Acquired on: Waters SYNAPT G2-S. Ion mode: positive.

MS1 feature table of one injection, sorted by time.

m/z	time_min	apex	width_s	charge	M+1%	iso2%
839.8032	9.92	1.4e4	17	-	-	-
802.0952	9.92	1.4e4	18	-	-	-
835.1467	9.98	2.7e4	31	-	-	-
783.3813	9.98	2.4e4	31	1	40	47
841.9497	9.98	1.7e4	27	-	-	-
842.2033	9.98	1.6e4	35	-	-	-
801.9532	9.98	1.5e4	27	-	-	-
671.8399	9.98	1.5e4	17	-	-	-
841.4024	10.05	1.5e4	41	1	65	-
705.1340	10.14	1.5e5	18	-	-	-
705.2173	10.14	1.4e5	14	-	-	-
769.1452	10.14	1.4e5	18	-	-	-
769.2361	10.14	1.3e5	18	-	-	-
705.0503	10.14	1.2e5	18	3	80	-
769.3282	10.14	1.1e5	18	-	-	-
769.0545	10.14	1.0e5	14	-	-	-
769.4190	10.14	9.1e4	14	-	-	-
846.0593	10.14	9.0e4	18	-	-	-
845.9590	10.14	8.4e4	14	-	-	-
704.9663	10.14	7.3e4	14	3	185	-
845.8597	10.14	7.1e4	14	2	53	-
846.1591	10.14	7.1e4	14	-	-	-
768.9635	10.14	6.9e4	14	-	-	-
705.4679	10.14	6.8e4	14	-	-	-
846.2595	10.14	6.5e4	14	-	-	-
714.0516	10.14	4.6e4	14	-	-	-
826.9255	10.14	2.0e4	45	-	-	-
819.1427	10.14	1.8e4	18	-	-	-
746.3794	10.20	2.2e5	18	-	-	-
746.4634	10.20	2.0e5	18	-	-	-
746.2959	10.20	1.9e5	18	-	-	-
814.1409	10.20	1.7e5	18	-	-	-
814.0497	10.20	1.6e5	18	-	-	-
814.2318	10.20	1.6e5	18	-	-	-
689.0433	10.20	1.4e5	18	-	-	-
688.9661	10.20	1.4e5	18	-	-	-
746.2125	10.20	1.4e5	18	3	119	-
814.3229	10.20	1.3e5	18	-	-	-
689.1206	10.20	1.2e5	18	-	-	-
813.9582	10.20	1.1e5	18	-	-	-
688.8892	10.20	1.1e5	18	-	-	-
814.4139	10.20	1.0e5	18	-	-	-
689.1975	10.20	1.0e5	18	-	-	-
746.1298	10.20	9.0e4	18	2	129	-
746.7140	10.20	7.8e4	18	-	-	-
689.2748	10.20	7.6e4	18	-	-	-
814.5048	10.20	7.2e4	18	-	-	-
813.8679	10.20	6.7e4	18	-	-	-
689.3522	10.20	5.2e4	18	-	-	-
746.7982	10.20	5.1e4	18	-	-	-
764.9414	10.20	3.6e4	18	-	-	-
764.7993	10.20	3.5e4	18	-	-	-
814.6881	10.20	2.6e4	13	-	-	-
765.0859	10.20	2.6e4	26	-	-	-
765.2267	10.20	2.1e4	27	-	-	-
835.3021	10.29	4.1e4	35	-	-	-
835.4106	10.29	3.8e4	50	-	-	-
848.5577	10.29	3.8e4	22	-	-	-
848.6337	10.29	3.8e4	26	-	-	-
835.5179	10.29	3.8e4	26	-	-	-
848.4013	10.29	3.3e4	14	-	-	-
848.4728	10.29	3.0e4	14	-	-	-
848.7858	10.29	3.0e4	18	1	26	-
848.3244	10.29	2.4e4	31	1	46	-
848.2489	10.29	1.6e4	62	-	-	-
817.8676	10.29	1.5e4	27	-	-	-
842.5815	10.29	1.3e4	31	-	-	-
846.6539	10.35	1.8e4	22	-	-	-
846.7924	10.35	1.5e4	17	-	-	-
596.2964	10.44	6.6e4	22	1	31	-
814.4056	10.50	2.5e4	17	-	-	-
814.4714	10.50	2.1e4	22	-	-	-
814.2724	10.50	1.9e4	22	-	-	-
848.4941	10.50	1.7e4	40	1	47	-
848.3563	10.50	1.4e4	17	-	-	-
814.5393	10.50	1.3e4	22	-	-	-
814.3388	10.57	1.8e4	31	-	-	-
827.0570	10.57	1.5e4	22	-	-	-
826.9684	10.57	1.4e4	31	1	45	-
477.2275	10.65	2.5e4	22	-	-	-
761.8361	10.72	2.6e4	13	-	-	-
761.9789	10.72	2.5e4	13	-	-	-
762.1259	10.72	2.0e4	31	-	-	-
761.6915	10.72	1.7e4	18	-	-	-
462.2646	10.87	2.7e6	14	-	-	-
480.2748	10.87	4.3e5	18	-	-	-
538.2774	10.87	3.7e5	18	-	-	-
521.2701	10.87	2.5e4	16	-	-	-
822.3071	10.95	1.4e4	18	2	128	-
820.5527	10.95	1.4e4	16	-	-	-
417.2799	11.02	2.9e4	16	1	21	-
822.5548	11.02	1.8e4	40	-	-	-
822.4293	11.02	1.8e4	31	2	62	-
822.6782	11.02	1.7e4	27	-	-	-
461.3057	11.08	4.4e4	21	-	-	-
505.3323	11.08	2.6e4	18	1	25	-
542.2489	11.08	1.5e4	21	-	-	-
511.2998	11.16	9.5e4	18	-	-	-
489.3176	11.16	5.0e4	18	-	-	-
536.2893	11.16	3.4e4	23	-	-	-
